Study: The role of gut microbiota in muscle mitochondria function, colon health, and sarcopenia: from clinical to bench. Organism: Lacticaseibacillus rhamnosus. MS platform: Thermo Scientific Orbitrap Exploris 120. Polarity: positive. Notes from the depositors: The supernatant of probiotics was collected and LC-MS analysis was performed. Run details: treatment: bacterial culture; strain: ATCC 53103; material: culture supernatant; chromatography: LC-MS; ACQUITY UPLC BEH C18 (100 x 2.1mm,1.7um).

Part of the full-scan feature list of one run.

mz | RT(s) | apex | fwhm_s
443.0 | 187 | 1.5e6 | 3
290.9 | 188 | 4.3e6 | 4
372.8 | 188 | 3.6e6 | 4
666.8 | 188 | 3.5e6 | 5
470.8 | 188 | 3.2e6 | 4
764.7 | 188 | 2.8e6 | 5
568.8 | 188 | 2.0e6 | 5
766.7 | 188 | 2.0e6 | 5
345.9 | 188 | 1.3e6 | 3
374.8 | 188 | 1.2e6 | 4
721.8 | 188 | 1.2e6 | 3
292.9 | 188 | 1.2e6 | 4
472.8 | 188 | 1.1e6 | 5
212.9 | 188 | 1.0e6 | 4
570.8 | 188 | 1.0e6 | 5
723.8 | 188 | 8.9e5 | 4
427.9 | 188 | 8.7e5 | 4
525.8 | 188 | 8.4e5 | 3
316.9 | 188 | 7.9e5 | 5
917.8 | 188 | 5.9e5 | 3
414.9 | 188 | 5.3e5 | 5
315.1 | 188 | 5.1e5 | 3
512.9 | 188 | 4.7e5 | 5
247.9 | 188 | 4.7e5 | 3
94.9 | 188 | 6.3e6 | 5
178.9 | 188 | 4.5e6 | 5
156.0 | 188 | 1.3e6 | 3
490.1 | 188 | 1.2e6 | 2
96.9 | 188 | 8.8e5 | 5
330.8 | 188 | 6.0e5 | 2
381.2 | 188 | 5.1e5 | 5
672.2 | 189 | 6.3e5 | 3
276.1 | 190 | 1.2e6 | 3
315.1 | 190 | 1.8e6 | 4
228.2 | 190 | 1.7e6 | 5
509.2 | 190 | 1.4e6 | 3
332.1 | 190 | 1.3e6 | 7
346.1 | 190 | 1.3e6 | 3
159.1 | 190 | 1.1e6 | 4
471.3 | 190 | 1.0e6 | 3
414.2 | 190 | 9.8e5 | 4
452.2 | 190 | 9.1e5 | 3
351.2 | 190 | 7.4e5 | 5
658.2 | 190 | 7.1e5 | 3
259.1 | 190 | 5.4e5 | 7
586.3 | 190 | 5.4e5 | 3
466.2 | 190 | 5.3e5 | 4
634.3 | 190 | 5.3e5 | 3
624.3 | 190 | 5.2e5 | 3
650.3 | 190 | 5.0e5 | 3
389.1 | 190 | 4.7e5 | 4
181.1 | 190 | 4.6e5 | 6
508.2 | 191 | 1.8e6 | 3
620.3 | 191 | 1.7e6 | 3
674.3 | 192 | 2.1e6 | 4
712.3 | 192 | 1.6e6 | 4
198.1 | 192 | 1.3e6 | 3
183.1 | 192 | 6.9e5 | 4
213.1 | 192 | 6.1e5 | 4
245.2 | 192 | 2.8e6 | 3
230.1 | 192 | 2.6e6 | 3
184.1 | 192 | 2.5e6 | 3
200.1 | 192 | 2.2e6 | 3
173.1 | 192 | 1.8e6 | 3
464.2 | 192 | 1.7e6 | 3
603.3 | 192 | 1.2e6 | 4
430.2 | 192 | 1.1e6 | 3
502.2 | 192 | 9.8e5 | 3
468.2 | 192 | 8.9e5 | 3
100.1 | 192 | 8.8e5 | 3
751.4 | 192 | 8.2e5 | 6
189.1 | 192 | 8.2e5 | 5
303.2 | 192 | 7.6e5 | 3
422.2 | 192 | 7.6e5 | 4
428.2 | 192 | 7.5e5 | 5
242.1 | 192 | 6.9e5 | 9
180.1 | 192 | 5.2e5 | 7
343.1 | 193 | 3.1e6 | 3
127.0 | 193 | 2.9e6 | 3
525.3 | 193 | 1.4e6 | 5
601.2 | 193 | 8.0e5 | 4
766.3 | 193 | 4.7e5 | 4
305.1 | 194 | 3.9e6 | 3
563.3 | 194 | 2.4e6 | 5
341.1 | 194 | 4.7e5 | 5
616.2 | 195 | 1.7e6 | 3
691.3 | 195 | 1.5e6 | 3
578.3 | 195 | 1.5e6 | 3
277.1 | 195 | 8.3e5 | 6
381.2 | 195 | 7.6e5 | 7
653.4 | 195 | 6.9e5 | 3
248.1 | 195 | 6.7e5 | 6
167.1 | 195 | 6.3e5 | 3
504.2 | 195 | 6.1e5 | 3
104.1 | 195 | 5.4e5 | 4
306.1 | 195 | 1.8e6 | 3
300.1 | 195 | 1.6e6 | 3
256.1 | 195 | 1.5e6 | 3
131.1 | 195 | 1.4e6 | 4
162.1 | 195 | 9.3e5 | 7
444.2 | 195 | 5.6e5 | 5
346.1 | 196 | 3.0e6 | 3
624.3 | 196 | 6.6e5 | 4
482.2 | 196 | 5.9e5 | 4
491.2 | 197 | 3.1e6 | 3
758.4 | 197 | 2.8e6 | 3
257.2 | 197 | 2.7e6 | 3
796.4 | 197 | 2.0e6 | 3
677.3 | 197 | 1.7e6 | 3
646.3 | 197 | 1.2e6 | 4
764.3 | 197 | 1.1e6 | 4
435.2 | 197 | 1.1e6 | 3
726.4 | 197 | 9.9e5 | 4
286.1 | 197 | 8.1e5 | 4
224.1 | 197 | 8.0e5 | 7
639.3 | 197 | 7.8e5 | 3
529.2 | 197 | 7.4e5 | 3
452.2 | 197 | 6.6e5 | 5
326.2 | 197 | 4.8e5 | 4
715.4 | 197 | 4.7e5 | 3
169.3 | 197 | 1.8e6 | 3
630.2 | 197 | 1.7e6 | 3
84.1 | 197 | 1.1e6 | 3
592.3 | 197 | 9.4e5 | 3
274.1 | 197 | 5.7e5 | 10
130.1 | 197 | 5.5e5 | 5
608.3 | 198 | 5.3e6 | 4
468.2 | 198 | 2.3e6 | 3
209.1 | 198 | 1.8e6 | 5
430.2 | 198 | 1.6e6 | 3
438.2 | 198 | 9.5e5 | 4
531.3 | 198 | 7.4e5 | 3
400.2 | 198 | 7.1e5 | 6
569.2 | 198 | 6.7e5 | 3
686.4 | 198 | 4.9e5 | 3
636.3 | 198 | 4.8e5 | 3
321.2 | 198 | 4.7e5 | 3
431.1 | 199 | 1.3e6 | 3
393.2 | 199 | 1.0e6 | 3
450.2 | 199 | 8.5e5 | 3
836.4 | 199 | 8.3e5 | 3
748.3 | 199 | 7.0e5 | 3
488.2 | 199 | 6.7e5 | 3
549.2 | 199 | 5.5e5 | 7
556.3 | 199 | 3.8e6 | 4
509.2 | 199 | 2.0e6 | 4
707.3 | 199 | 5.4e5 | 5
262.1 | 200 | 6.0e6 | 4
440.2 | 200 | 4.9e6 | 3
276.1 | 200 | 4.7e6 | 11
620.3 | 200 | 4.2e6 | 4
267.1 | 200 | 3.9e6 | 3
383.1 | 200 | 3.2e6 | 3
582.3 | 200 | 3.1e6 | 4
397.2 | 200 | 2.7e6 | 4
566.2 | 200 | 2.6e6 | 2
359.2 | 200 | 2.5e6 | 3
329.2 | 200 | 2.3e6 | 3
258.1 | 200 | 2.1e6 | 3
194.1 | 200 | 2.0e6 | 3
328.1 | 200 | 1.8e6 | 8
305.1 | 200 | 1.8e6 | 3
256.1 | 200 | 1.8e6 | 2
408.2 | 200 | 1.7e6 | 7
717.3 | 200 | 1.6e6 | 3
254.2 | 200 | 1.6e6 | 2
302.2 | 200 | 1.4e6 | 3
1025.6 | 200 | 1.3e6 | 5
445.2 | 200 | 1.3e6 | 2
367.2 | 200 | 1.2e6 | 5
337.2 | 200 | 1.2e6 | 3
483.2 | 200 | 1.2e6 | 3
345.2 | 200 | 1.1e6 | 3
360.2 | 200 | 1.1e6 | 3
195.1 | 200 | 1.1e6 | 3
578.3 | 200 | 1.1e6 | 5
679.3 | 200 | 1.0e6 | 3
575.3 | 200 | 1.0e6 | 4
478.2 | 200 | 1.0e6 | 4
344.1 | 200 | 9.5e5 | 4
377.2 | 200 | 9.3e5 | 3
239.1 | 200 | 9.0e5 | 3
301.2 | 200 | 8.5e5 | 3
182.1 | 200 | 8.4e5 | 3
174.1 | 200 | 7.9e5 | 11
576.3 | 200 | 7.7e5 | 4
190.1 | 200 | 7.4e5 | 3
528.3 | 200 | 7.1e5 | 3
340.2 | 200 | 7.0e5 | 3
260.2 | 200 | 6.4e5 | 4
318.1 | 200 | 6.4e5 | 4
355.2 | 200 | 6.0e5 | 3
471.3 | 200 | 5.9e5 | 4
198.1 | 200 | 5.8e5 | 3
211.1 | 200 | 5.7e5 | 5
482.3 | 200 | 5.7e5 | 3
562.3 | 200 | 5.6e5 | 3
241.1 | 200 | 5.4e5 | 3
213.1 | 200 | 5.4e5 | 4
614.2 | 200 | 5.4e5 | 5
